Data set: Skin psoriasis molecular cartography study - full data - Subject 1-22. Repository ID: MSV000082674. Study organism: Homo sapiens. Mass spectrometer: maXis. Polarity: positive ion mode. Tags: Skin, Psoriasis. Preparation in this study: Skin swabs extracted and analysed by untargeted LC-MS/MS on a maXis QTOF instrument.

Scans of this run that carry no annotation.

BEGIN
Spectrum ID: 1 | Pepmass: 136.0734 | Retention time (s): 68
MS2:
- ion 89.060: 15
- ion 91.053: 9
- ion 106.943: 8
- ion 107.085: 8
- ion 107.117: 7
- ion 109.103: 6
- ion 117.073: 6
- ion 118.959: 5
- ion 136.073: 100
END

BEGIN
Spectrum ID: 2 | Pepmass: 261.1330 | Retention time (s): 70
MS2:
- ion 109.064: 7
- ion 114.091: 6
- ion 132.102: 5
- ion 143.106: 8
- ion 149.100: 11
- ion 160.103: 6
- ion 179.148: 6
- ion 197.081: 6
- ion 198.109: 7
- ion 199.060: 10
- ion 206.130: 6
- ion 207.138: 8
- ion 217.079: 6
- ion 227.168: 11
- ion 233.066: 10
- ion 245.136: 6
- ion 259.077: 6
- ion 261.132: 100
END

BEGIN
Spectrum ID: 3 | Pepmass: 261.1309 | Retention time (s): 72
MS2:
- ion 143.111: 8
- ion 151.074: 6
- ion 158.077: 8
- ion 181.056: 7
- ion 207.043: 6
- ion 207.146: 6
- ion 209.116: 8
- ion 209.151: 12
- ion 217.072: 9
- ion 225.150: 6
- ion 227.125: 6
- ion 227.159: 10
- ion 233.071: 7
- ion 243.164: 11
- ion 244.047: 7
- ion 244.122: 11
- ion 259.200: 7
- ion 261.130: 100
END

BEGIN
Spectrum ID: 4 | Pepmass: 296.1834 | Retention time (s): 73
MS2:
- ion 96.092: 5
- ion 101.063: 3
- ion 107.085: 4
- ion 109.067: 5
- ion 114.090: 8
- ion 169.092: 5
- ion 169.121: 4
- ion 169.155: 5
- ion 181.083: 9
- ion 183.100: 100
- ion 184.103: 12
- ion 235.089: 5
- ion 238.038: 3
- ion 249.063: 3
- ion 259.182: 4
- ion 263.195: 4
- ion 279.086: 3
- ion 281.123: 4
END

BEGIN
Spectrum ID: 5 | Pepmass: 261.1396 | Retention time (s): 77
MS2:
- ion 113.064: 51
- ion 114.089: 51
- ion 123.121: 55
- ion 130.049: 89
- ion 132.104: 74
- ion 133.100: 100
- ion 165.128: 46
- ion 198.114: 93
- ion 199.065: 62
- ion 207.134: 78
- ion 209.161: 76
- ion 216.028: 57
- ion 217.074: 61
- ion 226.153: 55
- ion 227.092: 45
- ion 227.166: 64
- ion 244.127: 69
- ion 245.068: 78
END

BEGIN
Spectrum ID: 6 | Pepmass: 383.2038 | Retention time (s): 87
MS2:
- ion 114.091: 14
- ion 117.089: 10
- ion 150.134: 7
- ion 159.103: 8
- ion 182.083: 7
- ion 183.098: 77
- ion 184.102: 10
- ion 199.102: 8
- ion 221.078: 17
- ion 222.089: 7
- ion 223.095: 100
- ion 224.131: 7
- ion 225.107: 59
- ion 245.062: 8
- ion 347.124: 9
- ion 349.188: 13
- ion 367.273: 17
- ion 368.272: 11
END

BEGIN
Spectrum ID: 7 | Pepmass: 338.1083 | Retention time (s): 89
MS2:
- ion 133.047: 24
- ion 151.002: 18
- ion 151.091: 17
- ion 177.055: 23
- ion 179.073: 18
- ion 181.085: 19
- ion 183.101: 73
- ion 206.092: 42
- ion 223.094: 65
- ion 225.107: 36
- ion 225.128: 24
- ion 229.072: 16
- ion 258.293: 16
- ion 277.159: 15
- ion 285.070: 16
- ion 319.297: 17
- ion 320.293: 17
- ion 338.104: 100
END

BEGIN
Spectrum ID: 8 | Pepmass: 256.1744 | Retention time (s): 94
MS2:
- ion 89.062: 12
- ion 95.083: 6
- ion 105.035: 12
- ion 109.066: 7
- ion 116.969: 6
- ion 133.088: 8
- ion 134.108: 8
- ion 141.175: 6
- ion 145.122: 6
- ion 151.083: 8
- ion 163.075: 26
- ion 194.091: 7
- ion 195.122: 7
- ion 195.174: 6
- ion 220.146: 7
- ion 239.150: 100
- ion 239.225: 6
- ion 240.148: 15
END

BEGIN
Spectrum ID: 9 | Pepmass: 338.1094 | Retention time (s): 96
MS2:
- ion 114.091: 10
- ion 117.090: 8
- ion 178.048: 8
- ion 179.068: 9
- ion 181.086: 36
- ion 183.099: 45
- ion 184.075: 8
- ion 206.091: 52
- ion 217.081: 8
- ion 223.096: 17
- ion 225.108: 13
- ion 237.037: 11
- ion 237.089: 11
- ion 268.209: 10
- ion 296.161: 8
- ion 305.250: 9
- ion 321.094: 10
- ion 338.108: 100
END

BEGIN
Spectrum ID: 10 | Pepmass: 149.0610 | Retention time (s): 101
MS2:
- ion 87.043: 5
- ion 105.037: 11
- ion 106.047: 4
- ion 107.049: 4
- ion 113.959: 3
- ion 121.045: 9
- ion 131.084: 6
- ion 149.060: 100
END

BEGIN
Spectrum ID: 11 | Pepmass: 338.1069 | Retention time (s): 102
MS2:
- ion 117.094: 15
- ion 128.058: 16
- ion 137.001: 12
- ion 151.076: 10
- ion 165.070: 14
- ion 179.065: 12
- ion 181.087: 100
- ion 183.036: 10
- ion 183.102: 15
- ion 183.137: 11
- ion 189.066: 11
- ion 223.098: 19
- ion 224.098: 21
- ion 225.119: 13
- ion 232.098: 11
- ion 319.285: 19
- ion 320.285: 18
- ion 323.201: 17
END

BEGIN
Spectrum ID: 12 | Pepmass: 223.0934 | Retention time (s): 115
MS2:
- ion 94.072: 1
- ion 97.064: 1
- ion 101.062: 1
- ion 119.051: 2
- ion 120.079: 1
- ion 129.103: 1
- ion 141.089: 1
- ion 142.996: 1
- ion 149.095: 2
- ion 167.070: 1
- ion 167.102: 1
- ion 187.118: 1
- ion 197.122: 1
- ion 205.080: 1
- ion 207.060: 2
- ion 207.097: 1
- ion 215.101: 2
- ion 223.094: 100
END
